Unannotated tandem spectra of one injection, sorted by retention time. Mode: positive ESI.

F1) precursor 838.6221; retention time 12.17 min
135.010/10%, 149.133/13%, 184.072/100%, 185.070/11%, 285.032/16%, 302.928/9%, 455.958/10%, 553.462/16%, 564.448/9%, 573.158/10%, 579.527/10%, 652.624/9%, 656.606/10%, 691.125/9%, 767.284/12%, 770.739/11%, 774.556/10%, 783.689/10%, 789.914/9%, 835.661/18%, 836.475/11%, 836.606/26%

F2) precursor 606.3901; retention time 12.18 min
134.999/12%, 194.937/16%, 200.954/13%, 250.179/12%, 262.922/11%, 272.161/11%, 282.993/12%, 309.986/14%, 336.921/13%, 378.254/13%, 419.242/12%, 444.921/12%, 448.867/11%, 472.885/12%, 506.372/12%, 537.717/15%, 560.173/12%, 564.326/11%, 602.430/14%, 603.422/17%, 604.516/12%, 606.389/100%

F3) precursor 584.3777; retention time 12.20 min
135.043/8%, 177.108/7%, 203.950/9%, 212.099/12%, 244.981/16%, 255.110/7%, 340.964/14%, 363.252/8%, 373.216/10%, 379.916/9%, 402.825/8%, 418.236/8%, 423.945/8%, 442.302/12%, 446.850/7%, 464.248/9%, 541.392/9%, 564.983/9%, 581.258/9%, 581.810/14%, 582.704/6%, 584.378/100%

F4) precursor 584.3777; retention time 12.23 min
95.084/15%, 224.939/15%, 267.209/16%, 311.934/25%, 320.755/16%, 322.987/25%, 420.902/17%, 425.799/22%, 433.932/24%, 448.770/22%, 464.518/20%, 517.911/22%, 526.438/15%, 547.424/16%, 551.487/27%, 557.853/23%, 558.019/21%, 568.883/19%, 573.387/15%, 576.560/16%, 581.901/17%, 584.378/100%

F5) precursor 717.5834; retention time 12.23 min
104.109/7%, 124.998/6%, 130.084/7%, 152.100/5%, 174.966/5%, 184.073/100%, 185.076/9%, 226.948/12%, 240.972/5%, 283.120/5%, 354.742/6%, 546.489/5%, 563.498/5%, 566.905/5%, 577.120/5%, 577.546/5%, 579.503/7%, 594.882/7%, 678.314/6%, 715.412/5%, 715.575/5%, 717.585/35%

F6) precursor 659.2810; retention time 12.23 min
97.099/4%, 158.965/5%, 209.170/4%, 268.290/7%, 272.979/6%, 303.839/5%, 314.996/5%, 335.864/5%, 339.190/4%, 391.181/5%, 437.372/4%, 487.557/5%, 557.167/5%, 568.826/5%, 579.216/4%, 613.436/6%, 616.173/16%, 618.178/6%, 639.296/5%, 656.601/6%, 657.366/4%, 659.284/100%

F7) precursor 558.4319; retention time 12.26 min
102.090/7%, 158.964/7%, 212.232/8%, 221.102/9%, 226.947/9%, 240.108/9%, 256.262/100%, 257.265/22%, 262.287/5%, 265.271/8%, 284.831/9%, 298.865/7%, 333.901/9%, 347.904/6%, 419.813/4%, 423.909/9%, 512.333/6%, 518.323/5%, 536.449/5%, 545.759/6%, 555.468/6%, 558.436/62%

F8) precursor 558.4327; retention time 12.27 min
102.089/9%, 121.012/7%, 132.988/11%, 150.124/8%, 158.960/10%, 200.951/7%, 203.093/8%, 214.124/6%, 218.912/8%, 221.046/8%, 238.249/9%, 256.193/8%, 256.263/100%, 257.267/25%, 269.864/13%, 274.273/7%, 427.337/7%, 447.911/6%, 513.356/9%, 538.960/8%, 556.322/7%, 558.437/77%

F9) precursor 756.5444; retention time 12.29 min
146.984/15%, 158.968/10%, 174.954/11%, 184.074/100%, 185.075/15%, 206.897/9%, 241.204/7%, 244.981/7%, 257.210/9%, 267.887/8%, 347.314/8%, 551.512/8%, 554.230/7%, 558.860/11%, 589.565/8%, 600.868/9%, 615.598/7%, 641.462/8%, 642.789/7%, 687.322/8%, 734.150/10%, 756.535/8%

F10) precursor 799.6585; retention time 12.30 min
125.001/12%, 150.138/15%, 184.073/100%, 185.074/11%, 186.073/11%, 198.034/15%, 234.937/13%, 252.909/17%, 285.997/11%, 313.282/16%, 369.194/12%, 409.173/12%, 464.300/12%, 522.641/17%, 540.823/15%, 552.840/11%, 629.756/14%, 732.807/12%, 762.541/13%, 781.875/12%, 796.607/11%, 799.667/22%

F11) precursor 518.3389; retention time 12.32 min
144.075/14%, 175.030/11%, 243.944/9%, 250.122/9%, 330.256/12%, 356.333/8%, 380.060/10%, 403.840/10%, 449.872/8%, 456.324/8%, 469.189/8%, 475.278/8%, 475.308/15%, 479.309/8%, 497.335/12%, 500.224/10%, 515.332/9%, 515.404/9%, 516.388/21%, 516.594/9%, 516.761/8%, 518.342/100%

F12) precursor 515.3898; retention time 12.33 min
134.999/48%, 158.970/41%, 162.998/47%, 191.033/61%, 200.954/38%, 212.238/46%, 213.240/49%, 226.950/45%, 249.185/41%, 257.916/31%, 299.119/34%, 304.909/60%, 327.902/46%, 340.887/35%, 354.322/48%, 359.231/30%, 362.831/32%, 365.935/49%, 426.909/38%, 475.314/90%, 513.341/35%, 515.392/100%

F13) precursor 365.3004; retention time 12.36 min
149.130/3%, 158.963/3%, 163.158/5%, 173.082/4%, 184.070/5%, 184.885/4%, 189.041/3%, 213.071/2%, 214.031/2%, 226.950/4%, 257.229/4%, 277.937/4%, 281.215/2%, 293.000/3%, 318.176/3%, 320.143/2%, 323.134/2%, 331.230/4%, 335.244/3%, 362.794/4%, 363.294/2%, 365.303/100%

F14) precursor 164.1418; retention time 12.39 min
107.072/12%, 120.083/12%, 122.098/16%, 134.096/32%, 135.103/56%, 136.104/11%, 142.940/6%, 146.103/5%, 147.088/11%, 147.101/11%, 148.106/12%, 149.122/21%, 162.107/10%, 164.142/100%

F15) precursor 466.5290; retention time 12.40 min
135.008/14%, 194.937/15%, 223.102/11%, 228.040/10%, 242.281/10%, 242.842/8%, 250.910/12%, 270.976/11%, 271.866/15%, 338.906/13%, 363.105/14%, 377.875/12%, 388.221/17%, 391.892/9%, 401.133/14%, 402.334/8%, 405.318/11%, 439.857/14%, 464.309/14%, 464.502/12%, 464.776/12%, 466.534/100%

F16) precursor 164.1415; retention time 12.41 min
90.020/9%, 107.082/9%, 120.083/7%, 123.114/7%, 125.973/5%, 128.961/8%, 133.082/8%, 134.096/15%, 135.104/43%, 136.105/9%, 147.081/6%, 148.087/5%, 148.111/11%, 149.120/20%, 162.110/5%, 162.128/13%, 164.143/100%

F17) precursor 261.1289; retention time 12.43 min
158.096/4%, 200.125/8%, 201.101/6%, 203.139/10%, 217.146/7%, 219.118/11%, 219.985/8%, 221.156/6%, 222.181/6%, 259.093/5%, 261.131/100%

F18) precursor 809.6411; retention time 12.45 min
125.001/16%, 146.982/27%, 184.072/100%, 200.950/9%, 221.902/10%, 282.294/8%, 341.306/10%, 354.884/10%, 354.963/10%, 367.154/11%, 423.335/8%, 437.205/8%, 476.893/8%, 517.508/7%, 534.878/8%, 568.930/9%, 603.522/8%, 626.643/9%, 748.542/8%, 750.503/8%, 801.547/7%, 807.542/8%

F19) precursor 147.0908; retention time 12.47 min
98.959/7%, 103.956/14%, 105.952/25%, 106.059/14%, 108.083/14%, 117.071/13%, 120.078/30%, 121.968/14%, 123.963/17%, 124.083/15%, 131.062/13%, 132.066/12%, 133.080/13%, 133.968/24%, 134.096/65%, 135.104/100%, 136.104/11%, 137.160/7%, 147.092/11%

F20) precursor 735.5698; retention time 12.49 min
115.038/11%, 124.998/11%, 161.133/12%, 184.075/100%, 185.073/19%, 185.100/11%, 244.865/12%, 252.878/11%, 270.983/12%, 339.286/10%, 341.313/11%, 362.922/11%, 386.196/12%, 591.563/26%, 592.569/14%, 600.912/12%, 731.559/17%, 732.528/12%, 732.592/23%, 733.576/17%, 733.616/15%, 735.565/35%

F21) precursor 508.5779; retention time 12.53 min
182.962/12%, 192.094/14%, 200.943/12%, 242.278/13%, 256.301/14%, 257.261/12%, 270.319/12%, 270.980/12%, 286.985/12%, 308.891/15%, 313.208/14%, 366.831/11%, 429.203/10%, 434.368/11%, 442.323/15%, 469.392/9%, 474.329/10%, 474.810/12%, 505.423/10%, 506.395/15%, 506.431/11%, 508.581/100%

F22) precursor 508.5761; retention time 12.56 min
127.087/11%, 135.001/6%, 156.909/8%, 169.951/6%, 172.109/7%, 200.954/7%, 230.967/6%, 254.145/12%, 270.315/7%, 270.972/7%, 280.901/7%, 288.923/11%, 354.888/7%, 360.175/8%, 383.350/10%, 391.257/7%, 404.780/11%, 480.403/8%, 491.414/10%, 493.344/10%, 506.309/6%, 508.579/100%

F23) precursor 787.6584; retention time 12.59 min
134.999/9%, 135.105/9%, 136.007/11%, 184.072/100%, 185.074/9%, 216.923/8%, 362.926/10%, 389.728/9%, 433.862/12%, 439.210/9%, 447.326/10%, 473.367/9%, 475.313/10%, 477.363/9%, 496.248/10%, 533.871/11%, 606.552/10%, 652.889/10%, 717.277/9%, 726.507/9%, 734.807/10%, 785.649/12%

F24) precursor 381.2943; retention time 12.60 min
105.082/5%, 133.103/4%, 145.030/2%, 161.136/6%, 186.217/6%, 190.143/3%, 206.897/4%, 236.132/4%, 236.924/4%, 247.129/7%, 270.980/5%, 275.920/5%, 290.882/4%, 293.188/4%, 313.208/4%, 313.934/4%, 378.282/6%, 379.025/3%, 379.223/4%, 379.459/4%, 381.296/100%

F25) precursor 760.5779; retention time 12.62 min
146.980/5%, 163.051/5%, 166.069/6%, 173.074/6%, 184.072/100%, 185.077/10%, 216.923/5%, 226.955/8%, 271.977/6%, 336.919/5%, 478.347/8%, 553.521/6%, 576.519/7%, 639.513/6%, 698.486/7%, 722.549/6%, 728.891/6%, 745.561/6%, 756.561/10%, 757.571/9%, 758.578/8%, 760.582/24%

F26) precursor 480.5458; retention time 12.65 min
176.122/10%, 184.072/7%, 242.294/10%, 244.906/9%, 256.300/11%, 269.858/8%, 306.151/7%, 327.088/7%, 349.845/7%, 357.137/7%, 437.248/7%, 437.356/6%, 437.526/7%, 439.239/7%, 441.319/8%, 443.336/7%, 462.428/9%, 477.327/8%, 478.233/10%, 478.331/13%, 478.460/7%, 480.551/100%

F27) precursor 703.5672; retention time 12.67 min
125.005/4%, 149.130/5%, 166.061/4%, 183.945/4%, 184.073/100%, 185.082/7%, 195.002/5%, 216.932/4%, 226.952/4%, 248.250/5%, 277.940/4%, 326.142/4%, 364.259/4%, 477.924/4%, 560.515/4%, 561.522/7%, 561.592/5%, 563.540/18%, 564.555/16%, 566.546/5%, 701.477/5%, 703.572/30%

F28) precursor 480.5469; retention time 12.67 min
150.942/6%, 160.066/8%, 213.955/6%, 228.957/6%, 256.260/7%, 265.258/7%, 270.980/4%, 288.923/5%, 342.222/6%, 353.297/6%, 368.884/5%, 411.035/6%, 436.266/6%, 436.324/6%, 440.141/8%, 465.523/5%, 475.526/3%, 478.331/5%, 478.361/7%, 478.551/6%, 480.549/100%

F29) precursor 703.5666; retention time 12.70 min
93.068/5%, 109.102/4%, 135.007/5%, 159.965/4%, 176.986/5%, 184.073/100%, 185.081/4%, 186.078/4%, 226.951/5%, 244.987/5%, 339.286/5%, 376.264/4%, 422.897/4%, 475.347/5%, 498.907/4%, 561.515/7%, 563.539/27%, 564.537/17%, 656.454/4%, 700.514/5%, 701.466/5%, 703.573/37%

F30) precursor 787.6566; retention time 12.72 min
124.998/12%, 146.976/11%, 150.131/16%, 158.962/20%, 184.073/100%, 185.076/20%, 186.072/12%, 195.006/11%, 294.938/12%, 335.875/12%, 362.850/12%, 378.916/12%, 459.240/13%, 465.252/13%, 466.262/11%, 504.359/11%, 603.530/12%, 604.531/11%, 637.873/15%, 784.570/13%, 785.468/12%, 787.658/15%

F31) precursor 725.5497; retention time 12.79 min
131.081/10%, 145.995/12%, 146.982/20%, 173.126/10%, 186.078/10%, 198.976/9%, 217.108/12%, 226.950/16%, 314.996/11%, 318.936/10%, 320.853/12%, 327.318/10%, 339.279/10%, 431.916/10%, 473.826/10%, 505.848/10%, 520.496/13%, 542.487/50%, 543.496/13%, 589.566/17%, 666.491/16%, 725.555/100%

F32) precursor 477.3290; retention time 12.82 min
107.045/28%, 121.065/32%, 133.993/27%, 149.055/33%, 217.105/33%, 229.159/34%, 242.278/27%, 256.263/28%, 275.897/28%, 280.908/27%, 314.266/26%, 337.281/30%, 354.783/39%, 393.935/33%, 411.297/27%, 435.298/20%, 437.306/25%, 457.311/21%, 457.387/20%, 475.327/100%, 475.400/24%, 477.331/90%

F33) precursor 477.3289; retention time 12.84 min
109.100/35%, 135.001/36%, 149.060/42%, 163.109/41%, 167.068/55%, 173.920/35%, 175.072/51%, 200.951/26%, 269.227/28%, 270.978/24%, 273.960/36%, 341.206/35%, 390.246/38%, 435.331/38%, 436.989/31%, 440.241/38%, 465.837/45%, 466.047/30%, 469.279/27%, 474.496/48%, 475.322/100%, 477.332/87%

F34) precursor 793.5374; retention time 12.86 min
111.115/12%, 124.929/12%, 146.981/20%, 184.072/23%, 325.277/12%, 362.915/11%, 437.189/16%, 464.227/13%, 542.485/38%, 543.494/37%, 544.498/15%, 583.906/12%, 666.483/30%, 667.495/19%, 668.485/10%, 723.501/12%, 725.554/100%, 726.558/39%, 728.565/10%, 789.663/12%, 791.544/17%, 791.644/11%

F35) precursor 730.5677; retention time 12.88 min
137.000/15%, 146.981/12%, 153.153/12%, 184.071/84%, 252.873/14%, 265.157/13%, 289.285/14%, 314.287/12%, 337.273/12%, 355.196/16%, 495.601/13%, 543.493/28%, 544.500/16%, 589.555/100%, 590.555/40%, 590.602/12%, 665.403/12%, 666.497/14%, 687.938/18%, 726.558/33%, 727.560/41%, 728.566/19%

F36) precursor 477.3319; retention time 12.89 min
107.043/26%, 107.968/29%, 128.948/17%, 149.057/16%, 163.112/21%, 170.201/27%, 216.925/14%, 226.943/26%, 254.285/24%, 270.312/22%, 270.980/41%, 307.284/16%, 324.204/27%, 395.078/12%, 415.388/18%, 441.147/27%, 457.847/20%, 459.321/16%, 461.307/19%, 474.309/24%, 475.327/100%, 475.382/20%

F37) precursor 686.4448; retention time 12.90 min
120.966/5%, 144.077/5%, 158.964/4%, 183.180/5%, 184.070/8%, 195.002/8%, 259.168/5%, 261.988/5%, 271.967/5%, 317.217/5%, 339.294/4%, 357.213/5%, 375.218/5%, 420.870/4%, 427.848/5%, 494.419/6%, 539.418/5%, 593.792/4%, 683.435/5%, 683.846/5%, 684.467/5%, 686.449/100%

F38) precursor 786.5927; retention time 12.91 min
95.080/6%, 146.986/5%, 175.033/5%, 175.151/5%, 184.073/100%, 189.137/6%, 200.950/9%, 316.224/5%, 393.079/6%, 423.143/5%, 437.381/5%, 505.366/5%, 542.491/6%, 544.491/5%, 545.499/6%, 583.887/8%, 666.484/9%, 708.971/5%, 725.545/6%, 782.574/8%, 783.356/8%, 783.565/8%

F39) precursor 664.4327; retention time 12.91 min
158.970/5%, 205.129/5%, 226.956/9%, 252.271/5%, 264.275/5%, 265.277/10%, 285.238/6%, 299.161/4%, 311.295/10%, 327.315/5%, 364.874/4%, 409.170/5%, 460.867/4%, 468.892/5%, 611.384/6%, 628.607/5%, 646.622/10%, 647.639/7%, 661.409/4%, 661.600/11%, 662.459/5%, 664.438/100%

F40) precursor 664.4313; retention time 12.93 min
117.090/53%, 141.038/79%, 200.948/44%, 217.106/64%, 264.275/82%, 296.023/47%, 311.297/48%, 379.915/48%, 420.871/46%, 436.292/55%, 595.488/59%, 621.258/46%, 627.429/50%, 631.949/63%, 646.606/100%, 646.646/55%, 647.603/78%, 660.221/58%, 661.598/84%, 662.456/90%, 662.600/85%, 662.719/52%

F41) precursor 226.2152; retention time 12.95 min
114.956/89%, 116.973/62%, 126.972/88%, 132.947/73%, 142.163/89%, 143.894/47%, 143.966/85%, 155.979/100%, 166.165/68%, 167.147/58%, 170.083/85%, 184.204/71%, 186.110/67%, 197.107/82%, 199.126/62%, 200.153/88%, 211.108/98%

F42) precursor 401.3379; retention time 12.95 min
91.052/49%, 109.106/53%, 115.967/57%, 135.009/61%, 135.090/53%, 159.120/83%, 174.166/56%, 177.126/49%, 184.078/100%, 185.140/48%, 198.148/55%, 222.225/50%, 233.159/50%, 264.275/57%, 295.250/51%, 343.789/53%, 350.006/50%, 358.840/53%, 359.999/68%, 387.027/55%, 389.772/65%, 391.779/59%

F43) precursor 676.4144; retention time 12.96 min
148.001/9%, 174.960/11%, 221.072/11%, 269.871/9%, 309.182/12%, 337.863/11%, 341.325/9%, 369.191/9%, 387.176/9%, 389.199/10%, 472.911/10%, 473.279/13%, 474.938/10%, 534.546/9%, 642.436/100%, 642.749/9%, 642.936/26%, 643.448/20%, 658.634/9%, 672.682/12%, 673.436/15%, 673.650/12%

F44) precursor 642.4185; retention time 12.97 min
93.070/37%, 135.001/36%, 148.995/100%, 150.130/40%, 167.003/44%, 209.141/35%, 212.160/46%, 226.093/33%, 264.270/51%, 283.279/41%, 284.267/32%, 286.958/37%, 359.183/37%, 376.307/34%, 417.318/49%, 424.902/43%, 495.576/36%, 502.151/45%, 573.509/37%, 636.894/37%, 639.385/40%, 640.599/41%

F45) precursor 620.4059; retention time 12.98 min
191.958/51%, 236.906/50%, 264.270/49%, 287.231/50%, 333.970/55%, 348.012/59%, 357.917/52%, 393.975/49%, 409.275/69%, 416.871/55%, 457.991/69%, 477.986/97%, 494.005/50%, 495.432/56%, 540.011/100%, 554.898/64%, 558.021/91%, 559.022/60%, 604.741/58%, 618.431/67%, 618.592/71%, 618.760/64%

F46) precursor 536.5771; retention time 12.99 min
184.204/9%, 204.092/7%, 227.217/9%, 264.927/7%, 265.978/12%, 281.305/10%, 282.292/15%, 283.281/8%, 284.304/8%, 325.891/9%, 336.923/12%, 354.386/8%, 402.954/11%, 430.917/8%, 444.318/8%, 494.328/8%, 514.291/9%, 518.575/9%, 532.260/8%, 533.363/7%, 534.614/9%, 536.579/100%

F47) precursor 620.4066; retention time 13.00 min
135.001/4%, 203.976/4%, 227.919/3%, 227.980/3%, 245.935/4%, 252.268/4%, 264.266/7%, 267.949/4%, 275.124/4%, 291.208/3%, 334.221/4%, 359.213/4%, 455.967/7%, 475.976/4%, 477.993/6%, 540.011/12%, 541.015/4%, 560.007/4%, 590.585/3%, 603.418/4%, 604.600/4%, 620.409/100%

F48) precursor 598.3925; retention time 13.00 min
107.968/5%, 135.004/6%, 158.967/6%, 162.059/4%, 177.111/4%, 226.958/4%, 266.163/4%, 296.139/5%, 298.243/4%, 396.919/4%, 404.909/4%, 442.850/4%, 464.922/5%, 472.289/5%, 554.948/4%, 558.559/7%, 579.509/5%, 584.728/5%, 595.364/4%, 595.573/4%, 596.625/4%, 598.397/100%

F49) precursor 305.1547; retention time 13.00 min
185.130/10%, 216.876/10%, 220.943/10%, 256.062/10%, 303.147/7%, 305.157/100%

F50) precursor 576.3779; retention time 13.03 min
107.961/4%, 120.988/4%, 213.170/4%, 301.227/4%, 336.269/4%, 339.210/4%, 381.307/5%, 394.283/3%, 405.306/5%, 425.870/3%, 440.934/3%, 464.880/4%, 509.876/3%, 517.386/4%, 566.285/4%, 567.660/3%, 569.777/4%, 573.407/5%, 574.402/7%, 574.599/4%, 574.866/3%, 576.384/100%

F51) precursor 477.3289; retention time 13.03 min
135.004/37%, 167.071/19%, 200.946/23%, 205.123/19%, 216.917/21%, 221.117/15%, 223.033/29%, 255.929/26%, 268.937/18%, 270.978/20%, 271.971/17%, 285.275/24%, 285.927/24%, 306.894/20%, 324.212/16%, 333.258/20%, 391.309/17%, 427.827/20%, 440.784/18%, 456.363/20%, 475.276/15%, 475.324/100%

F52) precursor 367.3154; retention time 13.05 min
119.087/4%, 139.184/2%, 147.115/4%, 184.078/3%, 203.164/2%, 203.218/2%, 216.138/5%, 226.947/4%, 229.183/4%, 243.113/4%, 309.206/2%, 323.231/4%, 329.237/7%, 329.266/3%, 330.242/3%, 334.869/2%, 340.149/2%, 359.236/3%, 364.213/3%, 365.133/16%, 365.239/3%, 367.318/100%

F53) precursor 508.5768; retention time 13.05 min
132.986/4%, 134.999/4%, 158.965/6%, 211.135/5%, 218.915/5%, 223.087/5%, 226.947/6%, 254.286/8%, 268.963/5%, 270.316/6%, 271.990/7%, 329.242/7%, 381.307/4%, 450.949/5%, 460.240/5%, 464.399/5%, 466.873/5%, 473.978/5%, 505.451/5%, 506.449/5%, 506.568/5%, 508.581/100%

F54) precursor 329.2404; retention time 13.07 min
135.004/8%, 188.175/10%, 261.130/10%, 282.127/12%, 285.123/8%, 285.285/6%, 286.156/8%, 286.310/11%, 287.281/8%, 289.157/6%, 289.207/8%, 290.156/7%, 290.970/8%, 312.139/6%, 327.226/11%, 327.340/6%, 329.243/100%

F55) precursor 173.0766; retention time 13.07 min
95.092/12%, 135.099/7%, 156.070/9%, 158.096/8%, 171.064/8%, 173.078/100%

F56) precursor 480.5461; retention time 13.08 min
158.965/8%, 164.080/6%, 173.019/8%, 173.082/6%, 209.093/6%, 213.138/6%, 242.257/5%, 242.294/7%, 243.289/8%, 247.085/6%, 285.930/6%, 289.109/6%, 338.203/6%, 394.904/8%, 421.344/7%, 432.281/6%, 442.315/5%, 447.324/6%, 463.336/8%, 477.330/7%, 478.332/26%, 480.550/100%

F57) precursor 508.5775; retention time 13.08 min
107.964/6%, 135.006/6%, 173.079/5%, 175.151/4%, 202.982/5%, 243.935/7%, 254.279/5%, 257.299/5%, 270.318/7%, 281.839/6%, 282.316/6%, 307.295/7%, 352.900/5%, 370.909/5%, 416.907/5%, 439.344/6%, 455.385/5%, 465.360/4%, 467.333/6%, 493.555/5%, 506.567/9%, 508.581/100%

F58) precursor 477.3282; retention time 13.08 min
134.999/8%, 145.908/11%, 150.124/8%, 163.011/9%, 173.090/18%, 228.271/9%, 247.126/11%, 256.298/12%, 270.976/22%, 285.947/14%, 301.075/9%, 324.990/11%, 416.350/8%, 427.309/10%, 432.090/9%, 433.311/10%, 433.347/17%, 438.347/10%, 446.220/8%, 475.326/100%, 475.500/9%, 477.332/80%

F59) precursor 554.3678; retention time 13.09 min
121.095/6%, 135.004/4%, 174.078/5%, 216.923/5%, 236.924/5%, 240.235/4%, 262.929/5%, 297.034/5%, 410.874/5%, 429.835/5%, 483.208/5%, 487.320/5%, 492.417/5%, 494.567/5%, 533.701/5%, 535.588/5%, 551.499/4%, 551.631/21%, 552.256/5%, 552.415/6%, 552.622/12%, 554.369/100%

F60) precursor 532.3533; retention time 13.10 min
107.045/3%, 135.003/8%, 149.055/5%, 163.120/6%, 189.135/5%, 210.113/4%, 226.943/4%, 243.203/3%, 268.297/5%, 270.994/4%, 371.772/6%, 381.299/3%, 458.696/4%, 465.214/3%, 489.326/4%, 489.357/3%, 525.645/3%, 529.395/4%, 530.282/5%, 530.378/4%, 530.427/4%, 532.358/100%

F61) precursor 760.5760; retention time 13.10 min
125.001/5%, 157.079/5%, 170.123/6%, 183.838/5%, 184.019/5%, 184.073/100%, 185.083/11%, 270.980/6%, 329.266/5%, 457.379/6%, 462.369/6%, 480.542/5%, 543.507/5%, 560.028/7%, 608.892/5%, 625.051/6%, 644.533/5%, 689.416/5%, 693.876/5%, 746.557/5%, 758.556/15%, 760.583/27%

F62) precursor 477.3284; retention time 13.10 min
123.121/21%, 135.004/15%, 159.114/18%, 163.105/11%, 216.925/13%, 240.093/19%, 242.291/11%, 253.220/14%, 270.866/13%, 270.976/16%, 280.895/11%, 324.814/12%, 342.874/11%, 363.268/13%, 433.345/15%, 434.966/16%, 437.294/16%, 439.310/14%, 457.310/12%, 475.326/100%, 475.387/13%, 477.332/61%

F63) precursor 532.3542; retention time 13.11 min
150.124/2%, 158.958/2%, 190.924/3%, 203.175/2%, 210.116/3%, 225.203/2%, 265.962/3%, 273.147/2%, 329.949/2%, 363.272/2%, 384.193/2%, 394.883/2%, 396.924/2%, 407.951/2%, 419.349/2%, 465.911/2%, 489.304/2%, 521.369/3%, 529.402/3%, 530.409/3%, 530.557/3%, 532.360/100%

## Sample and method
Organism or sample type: Actinomyces bovis
Acquired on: maXis
Material: biofilm extract
Title: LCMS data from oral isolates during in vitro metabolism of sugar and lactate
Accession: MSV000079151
